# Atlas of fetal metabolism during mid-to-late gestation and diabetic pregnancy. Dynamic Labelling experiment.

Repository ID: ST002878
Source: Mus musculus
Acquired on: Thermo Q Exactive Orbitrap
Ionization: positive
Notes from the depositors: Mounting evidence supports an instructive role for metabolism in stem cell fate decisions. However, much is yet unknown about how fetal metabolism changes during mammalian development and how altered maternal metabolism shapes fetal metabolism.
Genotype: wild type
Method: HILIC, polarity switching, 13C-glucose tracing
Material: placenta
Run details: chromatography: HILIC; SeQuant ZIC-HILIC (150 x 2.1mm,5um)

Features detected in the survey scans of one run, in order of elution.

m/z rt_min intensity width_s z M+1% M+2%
743.2149 10.00 2.3e4 20 - - -
846.3061 10.00 2.0e4 21 - - -
204.1472 10.00 1.6e4 14 - - -
742.9646 10.00 1.6e4 21 - - -
891.5562 10.00 1.3e4 21 - - -
891.4541 10.00 1.2e4 17 - - -
878.4496 10.00 1.2e4 24 2 126 -
280.9346 10.00 1.0e4 81 - - -
186.9118 10.00 9.0e3 31 - - -
246.9213 10.00 8.3e3 41 - - -
242.9069 10.00 8.3e3 41 - - -
126.1026 10.00 6.0e3 57 - - -
135.0763 10.00 5.2e3 50 - - -
148.0603 10.05 8.9e4 24 1 11 -
164.9299 10.05 4.2e4 47 - - -
810.5054 10.05 3.0e4 24 - - -
220.9248 10.05 3.0e4 48 - - -
743.0448 10.05 1.6e4 24 - - -
829.2789 10.05 1.4e4 14 - - -
810.3237 10.05 1.2e4 21 - - -
103.0869 10.05 1.1e4 24 - - -
147.0803 10.05 9.0e3 241 - - -
180.9038 10.05 6.2e3 34 - - -
80.0500 10.05 4.3e3 17 - - -
327.0790 10.11 7.9e4 14 - - -
301.1517 10.11 7.2e4 14 - - -
187.0001 10.11 5.9e4 17 - - -
208.9821 10.11 5.1e4 17 - - -
140.9946 10.11 3.3e4 17 - - -
230.9638 10.11 2.6e4 17 - - -
404.0245 10.11 2.4e4 14 - - -
211.9923 10.11 1.6e4 14 - - -
144.9273 10.11 1.5e4 41 - - -
190.0102 10.11 1.3e4 14 - - -
733.3704 10.11 1.2e4 21 - - -
112.0760 10.11 1.1e4 103 - - -
286.9589 10.11 8.7e3 14 - - -
166.9748 10.11 7.0e3 38 - - -
124.0587 10.11 6.5e3 21 - - -
380.8936 10.11 6.3e3 24 - - -
101.0713 10.11 5.9e3 120 - - -
244.9323 10.11 5.5e3 21 - - -
309.1649 10.17 8.6e4 27 - - -
128.9535 10.17 6.2e4 44 - - -
116.0344 10.17 4.5e4 14 - - -
290.0976 10.17 2.0e4 14 - - -
733.0825 10.17 1.7e4 14 - - -
84.0448 10.17 1.4e4 94 - - -
733.2259 10.17 1.4e4 21 - - -
212.0333 10.17 1.2e4 41 - - -
121.9662 10.17 1.1e4 201 - - -
188.1754 10.17 9.7e3 60 - - -
304.8989 10.17 9.2e3 21 - - -
855.2622 10.17 8.8e3 17 - - -
110.0967 10.17 6.5e3 247 - - -
316.1877 10.17 6.1e3 17 - - -
128.0819 10.17 5.4e3 34 - - -
276.9203 10.17 4.9e3 24 - - -
125.0597 10.17 4.2e3 31 - - -
88.0762 10.22 1.1e5 47 - - -
313.0634 10.22 4.7e4 14 - - -
621.0669 10.22 3.9e4 17 1 23 -
993.3029 10.22 3.9e4 21 1 40 -
134.0447 10.22 3.1e4 14 - - -
249.0711 10.22 1.9e4 14 - - -
131.0532 10.22 7.6e3 17 - - -
176.0917 10.22 6.4e3 149 - - -
100.0873 10.22 5.7e3 41 - - -
258.1096 10.28 1.1e5 14 - - -
710.3627 10.28 1.1e5 21 - - -
621.5680 10.28 9.0e4 21 - - -
827.9204 10.28 8.5e4 21 3 154 -
621.1922 10.28 8.4e4 21 2 71 -
160.1330 10.28 7.6e4 48 - - -
709.6467 10.28 7.4e4 24 1 40 -
710.5057 10.28 7.4e4 17 - - -
993.5055 10.28 6.5e4 21 - - -
993.7046 10.28 5.7e4 21 - - -
827.7535 10.28 5.5e4 14 3 225 -
993.9054 10.28 4.0e4 17 - - -
204.1228 10.28 3.5e4 17 - - -
163.1156 10.28 3.5e4 24 - - -
621.8185 10.28 3.3e4 14 - - -
126.0219 10.28 3.2e4 14 - - -
994.1071 10.28 2.4e4 17 - - -
113.9638 10.28 2.2e4 14 - - -
993.1045 10.28 2.0e4 14 - - -
164.1280 10.28 1.8e4 17 - - -
235.1645 10.28 1.7e4 17 - - -
146.1174 10.28 1.5e4 27 - - -
154.9901 10.28 1.4e4 21 - - -
115.9642 10.28 1.2e4 38 - - -
78.8808 10.28 1.1e4 14 - - -
156.9905 10.28 9.0e3 31 - - -
396.9151 10.28 8.8e3 38 - - -
209.0685 10.28 8.3e3 38 - - -
391.9599 10.28 6.5e3 24 - - -
121.0761 10.28 6.3e3 24 - - -
238.0376 10.34 4.2e4 14 - - -
667.0812 10.34 1.3e4 14 - - -
302.9166 10.34 7.6e3 64 - - -
193.1583 10.34 5.9e3 113 - - -
444.0307 10.39 7.8e4 17 - - -
184.0900 10.39 1.6e4 17 - - -
333.0855 10.39 1.0e4 116 - - -
198.9434 10.39 8.4e3 100 - - -
142.9384 10.45 6.9e4 16 - - -
188.1154 10.45 6.2e4 13 - - -
164.9203 10.45 4.9e4 20 - - -
375.2230 10.45 3.9e4 13 - - -
354.0255 10.45 1.3e4 13 - - -
192.1228 10.45 7.5e3 13 - - -
206.0892 10.45 6.0e3 56 - - -
212.1051 10.51 1.2e5 17 - - -
537.0981 10.51 7.4e4 13 - - -
383.2166 10.51 7.3e4 413 1 23 -
212.0813 10.51 6.1e4 20 - - -
755.0889 10.51 5.4e4 17 - - -
277.1025 10.51 5.1e4 13 - - -
259.0920 10.51 4.5e4 13 - - -
194.1174 10.51 4.0e4 153 - - -
338.3408 10.51 3.7e4 327 - - -
734.1104 10.51 3.6e4 13 - - -
423.1820 10.51 3.3e4 17 - - -
293.0973 10.51 3.0e4 16 - - -
154.0861 10.51 2.6e4 106 - - -
790.7247 10.51 2.1e4 33 - - -
220.1326 10.51 2.0e4 480 - - -
253.1084 10.51 1.6e4 20 - - -
290.2682 10.51 1.5e4 692 - - -
290.0719 10.51 1.5e4 20 - - -
335.1957 10.51 1.2e4 198 - - -
856.6172 10.51 1.0e4 52 - - -
140.0705 10.51 9.1e3 49 - - -
113.1187 10.51 8.6e3 39 - - -
294.2057 10.51 8.4e3 274 - - -
173.0920 10.51 8.1e3 61 - - -
127.0754 10.51 8.1e3 169 - - -
136.0868 10.51 7.4e3 126 - - -
462.1454 10.51 6.5e3 47 - - -
171.1203 10.51 6.4e3 23 - - -
172.1098 10.51 6.3e3 40 - - -
188.1282 10.51 5.5e3 83 - - -
170.1287 10.51 5.2e3 57 - - -
88.0762 10.56 1.1e5 30 - - -
484.1160 10.56 1.0e5 13 - - -
298.1867 10.56 1.0e5 17 1 14 -
213.0940 10.56 7.7e4 23 - - -
279.0927 10.56 6.6e4 677 1 20 -
651.1140 10.56 6.3e4 13 - - -
669.0771 10.56 5.8e4 13 1 52 60
177.1021 10.56 4.8e4 26 - - -
824.2446 10.56 4.6e4 13 - - -
168.0687 10.56 4.2e4 43 - - -
313.1750 10.56 4.1e4 346 - - -
218.1496 10.56 3.8e4 13 - - -
205.1296 10.56 3.6e4 17 - - -
502.0015 10.56 3.5e4 17 - - -
70.5705 10.56 3.4e4 13 - - -
228.1954 10.56 3.3e4 474 - - -
790.5701 10.56 1.7e4 33 - - -
120.0478 10.56 1.2e4 84 - - -
239.1482 10.56 1.0e4 116 - - -
196.0804 10.56 9.5e3 33 - - -
135.0764 10.56 7.9e3 69 - - -
166.0861 10.56 7.4e3 179 - - -
382.2000 10.56 7.2e3 24 - - -
271.1433 10.56 6.8e3 13 - - -
120.0809 10.56 6.7e3 130 - - -
210.1128 10.56 6.5e3 52 - - -
169.1335 10.56 6.2e3 80 - - -
182.0846 10.56 6.2e3 26 - - -
332.1849 10.56 5.9e3 24 - - -
354.2099 10.56 5.7e3 26 - - -
153.0657 10.56 5.2e3 97 - - -
556.1369 10.62 1.1e5 13 - - -
245.0764 10.62 8.5e4 13 - - -
263.0871 10.62 8.4e4 17 - - -
657.1217 10.62 6.6e4 17 1 31 -
506.9570 10.62 4.8e4 13 - - -
175.1440 10.62 3.0e4 23 - - -
388.1890 10.62 2.2e4 20 - - -
679.1033 10.62 2.0e4 13 - - -
190.1568 10.62 1.9e4 13 - - -
637.1143 10.62 1.8e4 17 - - -
528.9387 10.62 1.8e4 13 - - -
172.0966 10.62 1.4e4 214 - - -
212.1283 10.62 1.2e4 33 - - -
212.1186 10.62 1.2e4 36 - - -
84.0449 10.62 1.1e4 76 - - -
285.0688 10.62 9.9e3 13 - - -
186.0762 10.62 7.1e3 34 - - -
177.1273 10.62 6.7e3 66 - - -
163.0752 10.62 6.3e3 26 - - -
131.1623 10.62 6.2e3 237 - - -
197.1534 10.62 5.4e3 86 - - -
128.9534 10.67 5.2e4 10 - - -
445.1638 10.67 1.4e4 80 - - -
144.1381 10.67 1.2e4 16 - - -
103.9558 10.67 7.0e3 163 - - -
157.0858 10.67 6.8e3 132 - - -
338.0297 10.73 3.7e4 16 - - -
466.0124 10.73 2.9e4 26 - - -
87.0557 10.73 4.3e3 53 - - -
95.0607 10.78 1.2e5 39 - - -
214.6466 10.78 3.0e4 20 - - -
151.6254 10.78 1.7e4 16 - - -
261.1206 10.78 1.7e4 72 - - -
790.9550 10.78 1.2e4 23 - - -
856.5353 10.78 9.7e3 36 - - -
153.1021 10.78 8.6e3 140 - - -
119.0856 10.78 8.3e3 60 - - -
174.1123 10.78 5.4e3 19 - - -
100.0873 10.78 5.4e3 66 - - -
154.1224 10.78 5.3e3 153 - - -
380.8933 10.78 5.1e3 59 - - -
236.9976 10.84 1.1e5 13 1 24 23
400.1442 10.84 3.2e4 13 - - -
230.9898 10.84 2.7e4 16 - - -
664.1356 10.84 2.1e4 13 - - -
562.1962 10.84 2.0e4 13 - - -
369.2486 10.84 1.9e4 19 - - -
258.9796 10.84 1.8e4 13 - - -
185.1283 10.84 1.7e4 23 - - -
219.0295 10.84 1.6e4 13 - - -
112.1086 10.84 1.5e4 66 - - -
252.9714 10.84 1.5e4 13 - - -
402.2257 10.84 9.4e3 13 - - -
173.1284 10.84 7.5e3 26 - - -
200.1642 10.84 4.2e3 23 - - -
207.1338 10.89 8.9e4 19 1 11 -
70.0658 10.89 1.8e4 19 - - -
790.6472 10.89 1.5e4 16 - - -
791.0308 10.89 9.5e3 42 - - -
144.9928 10.89 9.3e3 162 - - -
97.0764 10.89 6.1e3 26 - - -
177.0609 10.89 5.8e3 16 - - -
94.0655 10.89 5.3e3 92 - - -
236.0807 10.89 4.9e3 19 - - -
220.1817 10.89 4.6e3 26 - - -
628.0649 10.94 9.4e4 16 - - -
357.2487 10.94 5.3e4 19 1 20 -
179.1283 10.94 4.6e4 23 2 18 -
483.9907 10.94 4.0e4 16 - - -
650.0465 10.94 3.7e4 16 - - -
612.1032 10.94 3.5e4 13 - - -
609.0929 10.94 3.5e4 13 - - -
404.1740 10.94 2.1e4 26 - - -
344.1843 10.94 2.0e4 16 - - -
152.0563 10.94 1.8e4 23 - - -
163.1075 10.94 1.3e4 23 - - -
505.9727 10.94 1.3e4 16 - - -
263.0820 10.94 4.7e3 19 - - -
219.1336 10.94 4.6e3 13 - - -
97.0400 10.94 4.1e3 33 - - -
112.1163 11.00 1.7e4 150 - - -
775.2098 11.00 1.3e4 13 - - -
202.6468 11.00 7.0e3 13 - - -
122.0601 11.00 6.5e3 82 - - -
118.0907 11.00 5.4e3 29 - - -
96.0448 11.00 3.7e3 23 - - -
128.9535 11.05 8.5e4 26 - - -
102.0917 11.05 5.0e4 32 - - -
198.9434 11.05 5.0e3 56 - - -
152.0705 11.05 4.4e3 40 - - -
322.9920 11.10 4.3e4 23 - - -
362.9842 11.10 2.3e4 20 - - -
341.0026 11.10 1.5e4 20 - - -
384.9663 11.10 1.0e4 16 - - -
329.0124 11.10 9.8e3 16 - - -
326.0022 11.10 9.0e3 16 - - -
383.2019 11.10 7.8e3 16 - - -
151.0864 11.10 4.1e3 39 - - -
123.9644 11.10 4.0e3 23 - - -
144.1018 11.16 9.8e4 26 1 8 -
302.9163 11.16 6.1e3 66 - - -
81.0704 11.16 5.5e3 95 - - -
164.9203 11.16 5.0e3 37 - - -
324.8983 11.16 4.9e3 23 - - -
163.0751 11.16 3.5e3 13 - - -
372.2153 11.22 7.7e4 17 1 16 -
84.0813 11.22 3.8e4 20 - - -
72.0814 11.22 1.8e4 49 - - -
286.2735 11.22 3.7e3 16 - - -
328.0742 11.27 8.1e4 17 - - -
306.0924 11.27 3.5e4 13 - - -
183.1101 11.27 3.4e4 17 - - -
98.0968 11.27 3.3e4 23 - - -
116.1071 11.27 2.5e4 20 - - -
161.1354 11.27 2.0e4 13 - - -
162.1254 11.27 1.9e4 20 - - -
161.1203 11.27 1.8e4 10 - - -
161.0959 11.27 1.7e4 484 - - -
143.1177 11.27 1.6e4 20 - - -
205.0921 11.27 1.6e4 17 - - -
186.9118 11.27 8.3e3 63 - - -
126.1026 11.27 4.8e3 66 - - -
266.9660 11.27 3.8e3 20 - - -
202.0682 11.32 5.4e3 37 - - -
229.1989 11.32 4.7e3 59 - - -
128.9535 11.38 1.1e5 20 - - -
742.1994 11.38 3.4e4 13 - - -
144.9273 11.38 3.1e4 53 - - -
306.0748 11.38 2.2e4 13 - - -
218.1494 11.38 1.4e4 27 - - -
318.9381 11.38 1.0e4 82 - - -
138.0679 11.38 9.4e3 20 - - -
296.0510 11.38 5.0e3 34 - - -
168.1016 11.38 3.7e3 24 - - -
193.0945 11.43 5.7e4 53 1 9 -
255.0969 11.43 2.8e4 23 - - -
396.9152 11.43 1.6e4 73 - - -
244.9323 11.43 1.2e4 56 - - -
113.9638 11.43 1.1e4 43 - - -
391.9599 11.43 1.1e4 66 - - -
311.9443 11.43 1.0e4 59 - - -
617.1039 11.43 8.3e3 17 - - -
375.9364 11.43 7.3e3 63 - - -
203.1500 11.43 7.2e3 13 - - -
252.0247 11.43 5.9e3 43 - - -
218.9361 11.43 5.8e3 43 - - -
124.0587 11.43 5.3e3 27 - - -
170.1287 11.43 5.1e3 40 - - -
395.9185 11.43 4.4e3 37 - - -
277.1789 11.43 4.4e3 24 - - -
194.1367 11.43 3.8e3 30 - - -
95.0607 11.49 1.1e5 27 - - -
239.1692 11.49 1.0e5 20 1 5 -
234.1332 11.49 9.4e4 20 1 24 -
256.1764 11.49 8.6e4 20 - - -
215.1387 11.49 7.0e4 20 - - -
198.1124 11.49 5.6e4 24 1 18 -
95.0859 11.49 5.0e4 37 - - -
131.1178 11.49 4.4e4 24 1 16 -
240.1534 11.49 2.8e4 17 - - -
462.2467 11.49 2.5e4 20 1 36 -
236.1590 11.49 2.3e4 20 - - -
133.1245 11.49 2.3e4 20 - - -
221.1585 11.49 2.1e4 20 - - -
116.0982 11.49 2.0e4 20 - - -
216.1423 11.49 1.9e4 17 - - -
112.1083 11.49 1.8e4 50 - - -
209.0685 11.49 1.8e4 50 - - -
355.1328 11.49 1.8e4 20 - - -
273.1415 11.49 1.7e4 17 - - -
238.1657 11.49 1.1e4 17 - - -
468.2668 11.49 1.0e4 17 - - -
278.9023 11.49 9.7e3 43 - - -
217.1451 11.49 9.3e3 13 - - -
319.1605 11.49 9.0e3 24 - - -
329.1366 11.49 8.9e3 17 - - -
119.0854 11.49 8.9e3 82 - - -
300.9275 11.49 8.3e3 69 - - -
79.0193 11.49 8.1e3 56 - - -
242.9068 11.49 7.6e3 66 - - -
361.1528 11.49 7.2e3 17 - - -
322.9093 11.49 7.0e3 43 - - -
140.9589 11.49 6.0e3 43 - - -
180.9038 11.49 6.0e3 63 - - -
313.9826 11.49 5.6e3 63 - - -
433.1103 11.49 5.2e3 13 - - -
266.9139 11.49 4.7e3 33 - - -
167.1176 11.49 4.2e3 20 - - -
216.1225 11.55 1.6e4 24 - - -
352.9207 11.55 1.2e4 53 - - -
351.9366 11.55 7.8e3 43 - - -
335.1567 11.55 7.5e3 43 - - -
316.1876 11.55 6.9e3 69 - - -
452.8795 11.55 6.4e3 40 - - -
168.9459 11.55 6.0e3 43 - - -
296.9253 11.55 5.5e3 43 - - -
293.9337 11.55 4.9e3 14 - - -
201.1228 11.55 4.6e3 33 - - -
523.9969 11.60 7.7e4 17 1 12 -
545.9789 11.60 3.2e4 17 - - -
405.1986 11.60 2.3e4 76 - - -
567.9604 11.60 1.3e4 14 - - -
112.0759 11.60 1.0e4 66 - - -
297.9597 11.60 6.1e3 30 - - -
272.0193 11.60 5.8e3 14 - - -
277.0944 11.60 4.6e3 14 - - -
413.2120 11.66 2.3e4 20 - - -
250.0377 11.66 1.7e4 20 - - -
341.0026 11.66 1.2e4 17 - - -
200.1644 11.66 4.7e3 27 - - -
88.0761 11.72 1.0e5 37 - - -
131.0894 11.72 4.6e4 10 - - -
129.1021 11.72 3.3e4 10 - - -
112.1166 11.72 1.5e4 49 - - -
421.1721 11.72 6.3e3 47 - - -
459.6158 11.77 1.8e4 13 - - -
260.1713 11.77 1.1e4 17 - - -
186.1852 11.77 4.5e3 27 - - -
347.1418 11.83 5.8e4 20 - - -
320.2173 11.83 3.4e4 33 1 29 -
130.0804 11.83 2.8e4 13 - - -
204.1333 11.83 1.5e4 37 - - -
326.2375 11.83 1.4e4 26 - - -
247.1781 11.83 1.2e4 23 - - -
369.1233 11.83 9.4e3 16 - - -
